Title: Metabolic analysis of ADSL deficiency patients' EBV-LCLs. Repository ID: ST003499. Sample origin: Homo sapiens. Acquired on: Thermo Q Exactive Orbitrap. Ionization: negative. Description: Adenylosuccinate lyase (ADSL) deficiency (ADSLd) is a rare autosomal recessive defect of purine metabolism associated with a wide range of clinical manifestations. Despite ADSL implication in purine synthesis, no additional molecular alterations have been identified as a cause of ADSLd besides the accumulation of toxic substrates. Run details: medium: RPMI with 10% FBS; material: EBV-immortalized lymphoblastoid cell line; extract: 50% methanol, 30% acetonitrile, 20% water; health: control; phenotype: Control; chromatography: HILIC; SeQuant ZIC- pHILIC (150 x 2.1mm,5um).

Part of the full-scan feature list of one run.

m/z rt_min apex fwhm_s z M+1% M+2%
378.973 10.46 6.1e4 5 - - -
154.947 10.48 4.5e5 11 - - -
232.925 10.48 4.1e5 11 - - -
116.929 10.48 3.7e5 15 - - -
173.957 10.48 3.4e5 13 1 15 -
162.960 10.48 2.8e5 11 - - -
78.919 10.48 2.2e5 16 - - -
80.917 10.48 2.1e5 15 - - -
664.118 10.48 2.0e5 11 1 26 -
174.955 10.48 2.0e5 11 - - -
142.917 10.48 1.1e5 11 - - -
94.993 10.48 8.6e4 6 - - -
250.037 10.48 8.2e4 14 - - -
146.966 10.48 7.7e4 6 - - -
222.765 10.48 7.6e4 10 - - -
155.947 10.48 7.1e4 8 - - -
233.924 10.48 6.4e4 8 - - -
194.906 10.50 7.2e5 13 - - -
98.025 10.50 6.3e5 5 - - -
228.932 10.50 2.1e5 9 - - -
235.954 10.50 1.9e5 13 - - -
166.957 10.50 1.3e5 16 - - -
122.968 10.50 1.3e5 19 - - -
140.919 10.50 1.1e5 13 - - -
254.882 10.50 1.0e5 10 - - -
313.931 10.50 8.7e4 8 - - -
198.023 10.50 5.8e4 18 - - -
74.025 10.52 4.1e5 6 - - -
390.021 10.52 1.5e5 10 - - -
252.884 10.52 1.1e5 11 - - -
272.884 10.52 1.0e5 9 - - -
195.906 10.52 9.9e4 13 - - -
159.030 10.52 7.0e4 23 - - -
211.098 10.52 6.0e4 14 - - -
96.970 10.54 8.2e5 10 - - -
368.038 10.54 6.9e5 10 1 13 -
278.001 10.54 4.7e5 8 - - -
215.093 10.54 1.4e5 186 - - -
269.103 10.54 7.1e4 13 - - -
109.030 10.54 5.9e4 20 - - -
173.045 10.56 3.7e5 16 - - -
215.056 10.56 2.0e5 36 - - -
199.061 10.56 1.1e5 21 - - -
94.993 10.56 9.9e4 9 - - -
166.023 10.56 9.7e4 20 - - -
411.091 10.56 9.5e4 9 - - -
205.072 10.56 9.3e4 18 - - -
72.009 10.56 8.9e4 23 - - -
227.093 10.56 8.8e4 25 - - -
372.023 10.56 8.2e4 6 - - -
245.067 10.56 7.9e4 15 - - -
185.046 10.56 7.8e4 21 - - -
216.088 10.56 6.4e4 16 - - -
271.119 10.56 6.4e4 19 - - -
184.062 10.58 2.5e5 16 - - -
350.041 10.58 2.1e5 8 - - -
189.077 10.58 1.6e5 18 - - -
141.067 10.58 1.2e5 53 - - -
245.103 10.58 1.1e5 13 - - -
174.077 10.58 1.1e5 13 - - -
397.989 10.58 1.0e5 5 - - -
697.104 10.58 1.0e5 6 - - -
244.119 10.58 9.4e4 14 - - -
273.992 10.58 8.6e4 8 - - -
201.041 10.58 7.6e4 8 - - -
259.082 10.58 7.4e4 38 - - -
207.051 10.58 7.2e4 16 - - -
219.088 10.58 7.1e4 13 - - -
139.040 10.58 6.6e4 30 - - -
225.077 10.58 6.5e4 23 - - -
140.072 10.60 4.8e5 35 - - -
99.045 10.60 2.6e5 18 - - -
103.059 10.60 2.5e5 6 - - -
424.034 10.60 2.4e5 11 - - -
143.035 10.60 1.8e5 86 - - -
203.056 10.60 1.2e5 23 - - -
243.087 10.60 1.2e5 16 - - -
675.123 10.60 1.1e5 9 - - -
331.073 10.60 9.6e4 11 - - -
288.066 10.60 8.0e4 18 - - -
110.985 10.63 8.6e5 6 - - -
129.092 10.63 6.8e5 81 - - -
145.051 10.63 3.4e5 33 - - -
125.900 10.63 3.1e5 13 - - -
653.141 10.63 2.9e5 8 - - -
367.991 10.63 2.0e5 10 - - -
329.125 10.63 1.2e5 10 - - -
262.087 10.63 1.2e5 10 - - -
217.072 10.63 1.1e5 14 - - -
93.019 10.63 1.0e5 20 - - -
272.089 10.65 5.9e5 10 1 11 -
613.162 10.65 5.0e5 10 1 26 -
635.143 10.65 2.4e5 8 - - -
305.045 10.65 2.2e5 14 - - -
515.091 10.65 2.0e5 8 - - -
76.521 10.65 2.0e5 11 - - -
321.088 10.65 1.7e5 9 - - -
304.061 10.65 1.7e5 8 - - -
366.991 10.65 1.4e5 11 - - -
199.007 10.65 1.3e5 23 - - -
519.076 10.65 1.2e5 11 - - -
657.126 10.65 1.2e5 10 - - -
131.071 10.65 1.1e5 19 - - -
475.113 10.67 5.1e5 11 - - -
497.095 10.67 3.6e5 15 - - -
257.078 10.67 2.7e5 10 - - -
369.988 10.67 1.1e5 9 - - -
141.056 10.67 1.1e5 26 - - -
105.936 10.69 6.2e5 62 - - -
146.063 10.69 5.7e5 12 - - -
146.032 10.69 3.2e5 12 - - -
78.959 10.69 2.5e5 14 - - -
194.869 10.69 2.4e5 20 - - -
188.963 10.69 2.1e5 9 - - -
73.030 10.71 5.5e5 54 - - -
306.063 10.71 4.6e5 11 - - -
493.110 10.71 2.6e5 14 - - -
71.014 10.71 2.3e5 9 - - -
184.002 10.71 2.1e5 15 - - -
258.039 10.71 1.5e5 9 - - -
122.025 10.71 1.3e5 9 - - -
331.056 10.71 1.2e5 6 - - -
80.965 10.73 4.6e5 302 - - -
357.135 10.73 3.2e5 14 - - -
250.093 10.73 2.7e5 12 - - -
196.867 10.73 1.7e5 16 - - -
196.098 10.73 1.2e5 25 - - -
153.092 10.73 1.2e5 11 - - -
199.134 10.73 1.1e5 73 - - -
476.116 10.73 6.2e4 9 - - -
98.025 10.75 8.2e5 53 - - -
809.157 10.75 6.6e5 10 1 27 -
101.024 10.75 4.6e5 96 - - -
125.900 10.75 3.5e5 5 - - -
244.023 10.75 1.7e5 6 - - -
135.082 10.75 1.6e5 33 - - -
234.979 10.75 1.4e5 11 - - -
175.025 10.77 8.8e5 12 - - -
191.020 10.77 7.6e5 18 - - -
293.099 10.77 6.4e5 14 1 14 -
146.035 10.77 3.9e5 14 - - -
245.971 10.77 3.3e5 15 - - -
484.117 10.77 2.9e5 10 - - -
146.059 10.77 2.7e5 14 - - -
146.022 10.77 2.6e5 10 - - -
146.067 10.77 2.5e5 13 - - -
331.046 10.77 2.3e5 9 - - -
831.138 10.77 1.9e5 10 - - -
133.087 10.77 1.5e5 10 - - -
279.233 10.77 6.3e4 47 - - -
231.062 10.79 7.5e5 10 - - -
202.003 10.79 4.3e5 14 - - -
100.041 10.79 4.3e5 364 - - -
267.072 10.79 4.3e5 13 - - -
506.099 10.79 2.8e5 13 - - -
144.067 10.79 2.0e5 14 - - -
688.112 10.79 1.1e5 4 - - -
170.046 10.79 1.1e5 16 - - -
170.090 10.79 9.5e4 6 - - -
201.981 10.79 6.0e4 15 - - -
125.900 10.81 3.5e5 9 - - -
107.934 10.81 3.2e5 110 - - -
541.057 10.81 2.0e5 14 - - -
71.014 10.81 1.7e5 16 - - -
219.051 10.81 8.7e4 23 - - -
115.040 10.83 5.7e5 295 - - -
471.106 10.83 2.7e5 9 - - -
353.060 10.83 1.5e5 14 - - -
266.005 10.83 1.2e5 10 - - -
205.072 10.83 1.2e5 28 - - -
353.028 10.83 1.0e5 9 - - -
231.051 10.83 9.4e4 16 - - -
239.129 10.83 9.3e4 20 - - -
157.014 10.83 8.7e4 9 - - -
261.073 10.85 7.2e5 6 - - -
243.062 10.85 3.4e5 9 - - -
359.045 10.85 2.6e5 10 - - -
383.085 10.85 1.4e5 8 - - -
302.100 10.85 1.1e5 6 - - -
212.990 10.85 1.1e5 6 - - -
203.056 10.85 1.1e5 21 - - -
261.029 10.85 9.9e4 10 - - -
130.096 10.85 8.1e4 20 - - -
145.015 10.85 6.4e4 6 - - -
320.011 10.88 6.3e5 10 - - -
175.061 10.88 5.0e5 116 - - -
208.020 10.88 3.8e5 21 - - -
195.906 10.88 2.2e5 10 - - -
187.061 10.88 1.6e5 63 - - -
272.884 10.88 1.4e5 9 - - -
219.164 10.88 1.2e5 24 - - -
397.989 10.88 1.2e5 10 - - -
684.085 10.88 9.5e4 19 - - -
245.067 10.88 9.0e4 11 - - -
221.150 10.88 8.7e4 18 - - -
185.118 10.88 7.4e4 78 - - -
245.103 10.88 7.1e4 8 - - -
140.986 10.88 5.9e4 10 - - -
116.929 10.90 5.1e5 11 - - -
273.992 10.90 1.8e5 8 - - -
236.031 10.90 1.7e5 9 - - -
313.985 10.90 9.7e4 6 - - -
350.041 10.90 9.6e4 8 - - -
193.018 10.90 9.4e4 9 - - -
219.088 10.90 6.4e4 13 - - -
90.971 10.92 6.7e5 96 - - -
96.978 10.92 4.3e5 62 - - -
76.970 10.92 4.0e5 29 - - -
78.919 10.92 2.2e5 14 - - -
188.093 10.92 1.5e5 15 - - -
225.100 10.92 1.3e5 8 - - -
126.905 10.92 1.3e5 15 - - -
170.082 10.92 9.4e4 18 - - -
278.001 10.92 9.4e4 5 - - -
189.077 10.92 8.9e4 14 - - -
243.087 10.92 8.9e4 15 - - -
231.087 10.92 7.7e4 18 - - -
388.014 10.92 7.3e4 6 - - -
164.083 10.92 7.2e4 15 - - -
140.978 10.92 6.2e4 8 - - -
368.038 10.92 6.1e4 13 - - -
154.947 10.94 3.6e5 8 - - -
173.957 10.94 2.9e5 6 - - -
232.925 10.94 2.5e5 6 - - -
301.066 10.94 2.2e5 9 - - -
235.954 10.94 1.9e5 9 - - -
174.955 10.94 1.6e5 8 - - -
154.062 10.94 1.5e5 9 - - -
252.884 10.94 1.4e5 6 - - -
228.932 10.94 1.3e5 8 - - -
254.882 10.94 1.1e5 6 - - -
142.917 10.94 1.0e5 13 - - -
307.115 10.94 9.2e4 8 - - -
208.935 10.94 8.8e4 5 - - -
185.046 10.94 8.7e4 71 - - -
216.088 10.94 7.3e4 11 - - -
411.091 10.94 6.4e4 6 - - -
251.148 10.94 5.9e4 15 - - -
259.977 10.96 2.0e5 9 - - -
162.960 10.96 1.7e5 13 - - -
194.082 10.96 1.2e5 75 - - -
323.048 10.96 9.6e4 6 - - -
188.939 10.96 8.0e4 9 - - -
299.969 10.96 7.7e4 5 - - -
194.005 10.98 3.5e5 14 - - -
200.986 10.98 1.3e5 16 - - -
137.024 10.98 8.9e4 42 - - -
383.974 10.98 7.3e4 5 - - -
171.031 10.98 6.8e4 9 - - -
169.051 10.98 6.0e4 44 - - -
305.996 11.00 3.5e5 8 - - -
76.970 11.00 3.5e5 9 - - -
132.045 11.00 3.3e5 8 - - -
132.013 11.00 2.6e5 5 - - -
309.032 11.00 2.4e5 9 - - -
189.041 11.00 1.8e5 45 - - -
331.014 11.00 1.5e5 8 - - -
181.014 11.00 8.2e4 13 - - -
343.118 11.00 7.5e4 11 - - -
251.989 11.00 7.3e4 6 - - -
483.079 11.00 6.8e4 9 - - -
103.999 11.02 7.9e5 86 - - -
133.027 11.02 3.4e5 14 - - -
191.056 11.02 2.4e5 66 - - -
442.070 11.02 1.9e5 6 - - -
144.111 11.02 1.5e5 95 - - -
132.021 11.02 1.3e5 11 - - -
140.919 11.02 1.3e5 13 - - -
131.987 11.02 1.1e5 8 - - -
111.009 11.02 1.1e5 11 - - -
201.041 11.02 8.8e4 18 - - -
233.031 11.02 7.9e4 6 - - -
464.052 11.02 7.5e4 5 - - -
114.020 11.04 9.0e5 9 - - -
121.041 11.04 7.5e5 39 - - -
187.988 11.04 1.8e5 11 - - -
216.013 11.04 1.3e5 13 - - -
166.023 11.04 1.2e5 77 - - -
205.832 11.04 1.2e5 23 - - -
122.033 11.04 1.2e5 25 - - -
160.061 11.06 1.9e5 13 - - -
94.993 11.06 1.3e5 9 - - -
265.068 11.06 1.2e5 8 - - -
180.813 11.06 7.0e4 6 - - -
167.071 11.06 6.1e4 52 - - -
315.097 11.09 6.3e5 9 1 11 -
125.900 11.09 3.5e5 20 - - -
95.962 11.09 3.3e5 5 - - -
382.551 11.09 1.9e5 14 - - -
131.083 11.09 1.5e5 11 - - -
213.017 11.09 1.2e5 11 - - -
359.061 11.09 1.2e5 14 - - -
470.117 11.09 7.7e4 6 - - -
766.109 11.09 6.9e4 14 - - -
448.135 11.09 6.7e4 5 - - -
176.065 11.09 5.8e4 13 - - -
337.079 11.11 5.1e5 10 - - -
132.023 11.11 2.3e5 13 - - -
131.989 11.11 1.4e5 13 - - -
132.042 11.11 1.2e5 8 - - -
132.073 11.11 9.3e4 11 - - -
542.126 11.11 6.9e4 6 - - -
114.936 11.11 6.6e4 34 - - -
90.971 11.13 6.9e5 9 - - -
168.028 11.13 3.0e5 6 - - -
131.046 11.13 2.8e5 8 - - -
200.069 11.13 2.6e5 11 - - -
143.916 11.13 2.0e5 10 - - -
520.145 11.13 1.4e5 9 - - -
145.014 11.13 1.2e5 11 - - -
219.185 11.13 1.1e5 16 - - -
337.094 11.13 9.4e4 11 - - -
155.983 11.13 8.6e4 13 - - -
245.056 11.13 8.2e4 10 - - -
205.961 11.13 7.7e4 5 - - -
218.036 11.13 6.4e4 11 - - -
168.043 11.15 7.6e5 14 - - -
280.036 11.15 6.6e5 11 - - -
427.126 11.15 4.3e5 9 1 15 -
226.049 11.15 3.1e5 13 - - -
125.900 11.15 3.0e5 25 - - -
138.980 11.15 1.9e5 11 - - -
174.947 11.15 1.7e5 19 - - -
98.974 11.15 1.3e5 13 - - -
328.042 11.15 1.1e5 14 - - -
243.099 11.15 1.0e5 6 - - -
132.010 11.15 1.0e5 13 - - -
177.092 11.15 9.9e4 91 - - -
548.192 11.15 8.9e4 10 - - -
199.098 11.15 7.6e4 72 - - -
298.047 11.15 6.3e4 16 - - -
253.145 11.15 6.2e4 6 - - -
95.962 11.17 4.1e5 9 - - -
180.952 11.17 3.9e5 14 - - -
225.065 11.17 3.6e5 14 - - -
449.108 11.17 3.1e5 10 - - -
118.952 11.17 2.4e5 18 - - -
296.038 11.17 1.9e5 10 - - -
365.125 11.17 1.6e5 10 - - -
119.035 11.17 9.2e4 43 - - -
96.966 11.17 8.1e4 11 - - -
173.009 11.17 8.0e4 16 - - -
229.060 11.17 7.2e4 9 - - -
147.066 11.17 7.1e4 34 - - -
102.020 11.17 6.9e4 25 - - -
207.830 11.17 5.9e4 8 - - -
266.041 11.19 2.5e5 13 - - -
136.962 11.19 1.9e5 13 - - -
242.080 11.19 1.2e5 11 - - -
219.164 11.19 1.0e5 28 - - -
166.027 11.19 1.0e5 11 - - -
343.092 11.19 7.4e4 9 - - -
349.121 11.19 6.8e4 11 - - -
278.047 11.19 5.9e4 6 - - -
131.035 11.21 2.9e5 14 - - -
322.037 11.21 1.4e5 11 - - -
350.024 11.21 1.2e5 16 - - -
471.090 11.21 1.1e5 11 - - -
230.018 11.21 7.9e4 15 - - -
116.960 11.21 7.4e4 57 - - -
152.927 11.21 6.6e4 16 - - -
167.035 11.21 6.4e4 55 - - -
238.017 11.21 5.9e4 5 - - -
104.035 11.23 5.8e5 13 - - -
262.145 11.23 7.3e4 35 - - -
90.028 11.23 5.8e4 10 - - -
131.046 11.25 5.1e5 9 - - -
118.051 11.25 2.8e5 16 - - -
193.072 11.25 1.6e5 56 - - -
135.030 11.25 1.5e5 40 - - -
240.144 11.25 9.6e4 35 - - -
173.082 11.25 8.9e4 66 - - -
306.034 11.25 8.4e4 13 - - -
244.034 11.25 8.1e4 19 - - -
184.038 11.25 7.4e4 11 - - -
372.006 11.25 6.3e4 18 - - -
154.062 11.27 2.5e5 14 - - -
143.035 11.27 1.8e5 80 - - -
123.057 11.27 8.7e4 58 - - -
221.067 11.27 8.2e4 40 - - -
94.971 11.27 7.0e4 29 - - -
304.061 11.29 1.2e5 23 - - -
120.046 11.29 7.8e4 56 - - -
122.025 11.32 8.9e5 6 1 8 -
219.187 11.32 1.1e5 35 - - -
343.064 11.32 6.8e4 14 - - -
300.049 11.34 7.8e5 10 1 10 -
334.126 11.34 4.3e5 10 1 12 -
404.105 11.34 3.5e5 9 - - -
236.078 11.34 2.8e5 11 - - -
363.091 11.34 1.1e5 9 - - -
175.025 11.34 8.1e4 23 - - -
94.984 11.34 8.0e4 24 - - -
393.988 11.34 6.3e4 15 - - -
87.020 11.34 6.2e4 52 - - -
125.061 11.34 5.9e4 18 - - -
171.031 11.34 5.9e4 54 - - -
90.971 11.36 8.7e5 15 - - -
319.126 11.36 4.8e5 10 1 11 -
96.978 11.36 4.5e5 51 - - -
